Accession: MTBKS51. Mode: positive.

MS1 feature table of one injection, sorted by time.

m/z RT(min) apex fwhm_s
727.587 17.04 9.4e1 5
755.617 17.04 7.9e1 4
583.487 17.05 1.6e2 5
439.385 17.05 1.4e2 17
698.592 17.05 1.4e2 4
450.387 17.05 1.3e2 7
502.408 17.05 1.3e2 16
683.555 17.05 1.3e2 3
462.381 17.05 1.3e2 57
525.492 17.05 1.3e2 6
687.585 17.05 1.2e2 5
415.299 17.05 1.1e2 5
715.576 17.05 1.0e2 3
610.621 17.05 9.5e1 5
740.622 17.05 9.4e1 8
102.088 17.05 8.8e1 19
747.566 17.05 7.9e1 13
226.175 17.05 7.8e1 3
193.155 17.05 7.1e1 3
413.274 17.05 6.2e1 4
250.173 17.05 6.2e1 3
759.579 17.05 5.1e1 4
625.525 17.06 1.7e2 9
639.529 17.06 1.5e2 8
657.536 17.06 1.5e2 9
471.366 17.06 1.4e2 6
395.331 17.06 1.1e2 7
525.404 17.06 1.1e2 5
727.602 17.06 9.3e1 5
384.343 17.06 8.0e1 3
730.579 17.06 6.7e1 6
967.809 17.06 5.4e1 5
981.806 17.06 5.3e1 3
629.516 17.06 1.6e2 5
625.512 17.06 1.6e2 6
481.433 17.06 1.6e2 7
425.371 17.06 1.5e2 19
480.424 17.06 1.5e2 4
483.441 17.06 1.3e2 5
457.345 17.06 1.2e2 26
431.327 17.06 1.1e2 8
709.583 17.06 1.0e2 5
406.322 17.06 1.0e2 11
408.349 17.06 9.3e1 6
427.385 17.06 8.4e1 35
1009.839 17.06 4.6e1 5
670.566 17.07 1.6e2 16
417.311 17.07 1.1e2 8
526.515 17.07 1.1e2 4
436.372 17.07 1.0e2 5
744.585 17.07 9.9e1 8
713.594 17.07 8.3e1 6
422.355 17.07 7.9e1 23
426.379 17.07 7.7e1 8
934.747 17.07 7.3e1 6
760.590 17.07 6.7e1 4
434.351 17.07 6.7e1 4
922.724 17.07 6.6e1 5
498.496 17.07 6.1e1 5
1033.856 17.07 5.5e1 5
732.545 17.07 5.1e1 2
504.423 17.08 1.6e2 36
423.355 17.08 1.6e2 4
450.382 17.08 1.5e2 26
471.359 17.08 1.5e2 7
711.594 17.08 1.2e2 15
366.317 17.08 1.1e2 5
696.588 17.08 1.1e2 6
460.358 17.08 1.0e2 14
725.601 17.08 1.0e2 10
744.572 17.08 9.2e1 9
509.370 17.08 8.9e1 6
367.307 17.08 7.5e1 6
743.596 17.08 6.5e1 4
583.593 17.08 5.1e1 6
1068.916 17.08 4.9e1 4
645.529 17.09 1.6e2 8
396.327 17.09 1.6e2 45
674.611 17.09 1.5e2 6
697.578 17.09 1.3e2 16
671.559 17.09 1.2e2 10
433.339 17.09 1.1e2 4
474.381 17.09 1.0e2 7
380.321 17.09 9.6e1 5
688.664 17.09 8.3e1 6
369.309 17.09 7.5e1 14
402.288 17.09 6.2e1 9
832.228 17.09 6.0e1 4
538.155 17.09 5.0e1 3
530.441 17.10 1.5e2 9
424.359 17.10 1.5e2 22
476.397 17.10 1.3e2 32
492.420 17.10 1.3e2 5
419.323 17.10 1.3e2 11
436.367 17.10 1.0e2 27
472.375 17.10 8.4e1 5
935.735 17.10 6.5e1 6
377.300 17.10 5.7e1 7
354.283 17.10 5.6e1 6
664.472 17.10 5.3e1 5
518.441 17.11 1.6e2 34
558.467 17.11 1.5e2 11
379.303 17.11 1.5e2 5
478.413 17.11 1.3e2 5
699.578 17.11 1.2e2 14
516.425 17.11 1.2e2 12
366.312 17.11 1.1e2 31
728.579 17.11 9.7e1 5
747.581 17.11 8.7e1 5
533.361 17.11 8.5e1 10
420.334 17.11 7.1e1 7
761.585 17.11 7.1e1 5
733.567 17.11 6.8e1 5
382.317 17.11 5.4e1 7
684.570 17.11 1.7e2 18
546.463 17.11 1.6e2 7
581.471 17.11 1.6e2 7
673.557 17.11 1.3e2 4
923.739 17.11 6.1e1 20
1021.851 17.11 5.5e1 7
558.458 17.12 1.6e2 9
526.523 17.12 1.1e2 16
706.702 17.12 5.7e1 3
1008.845 17.12 4.2e1 4
624.617 17.13 1.4e2 3
718.554 17.13 6.7e1 3
789.621 17.13 5.6e1 4
458.345 17.13 5.3e1 6
1031.875 17.13 5.3e1 4
492.424 17.14 1.4e2 13
466.406 17.14 1.4e2 24
455.400 17.14 1.4e2 4
379.298 17.14 1.4e2 32
394.326 17.14 9.8e1 18
409.342 17.14 7.8e1 18
952.790 17.14 6.6e1 5
313.228 17.14 6.2e1 10
935.751 17.14 6.0e1 7
1011.845 17.14 5.2e1 4
951.783 17.14 5.0e1 9
511.475 17.15 1.3e2 6
650.641 17.15 1.3e2 7
381.314 17.15 1.2e2 38
474.368 17.15 1.0e2 3
942.775 17.15 4.2e1 4
662.615 17.16 1.6e2 5
686.579 17.16 1.6e2 6
452.392 17.16 1.6e2 26
403.296 17.16 1.1e2 37
500.402 17.16 8.7e1 5
727.592 17.16 7.6e1 6
755.624 17.16 6.0e1 5
541.535 17.16 4.7e1 2
940.760 17.16 4.5e1 3
690.634 17.17 1.5e2 6
478.409 17.17 1.4e2 21
920.708 17.17 1.0e2 16
703.538 17.17 1.0e2 5
446.335 17.17 8.8e1 19
217.102 17.17 7.5e1 11
430.316 17.17 5.3e1 7
983.813 17.17 5.1e1 5
1021.877 17.17 4.6e1 4
682.575 17.17 1.2e2 7
380.316 17.17 9.9e1 10
431.323 17.17 8.0e1 5
728.600 17.18 1.2e2 7
699.583 17.18 1.2e2 5
710.603 17.18 9.9e1 5
514.414 17.18 8.7e1 3
718.688 17.18 6.7e1 3
1025.867 17.18 4.9e1 9
480.422 17.19 1.6e2 13
610.608 17.19 1.5e2 7
405.312 17.19 1.4e2 32
425.367 17.19 1.3e2 21
653.538 17.19 1.3e2 5
667.561 17.19 1.2e2 8
921.717 17.19 9.6e1 22
597.606 17.19 5.8e1 9
438.378 17.20 1.5e2 7
684.574 17.20 1.5e2 5
625.523 17.20 1.5e2 4
553.442 17.20 1.3e2 4
701.575 17.20 1.1e2 4
273.163 17.20 1.0e2 38
497.370 17.20 8.0e1 6
498.485 17.20 8.0e1 21
431.329 17.20 7.5e1 2
745.578 17.20 7.2e1 6
313.233 17.20 6.7e1 12
907.711 17.20 6.2e1 5
490.407 17.21 1.6e2 31
486.386 17.21 9.9e1 8
760.579 17.21 7.3e1 9
612.172 17.21 5.3e1 4
349.281 17.21 4.7e1 5
530.434 17.22 1.3e2 9
703.559 17.22 1.2e2 7
687.575 17.22 1.2e2 4
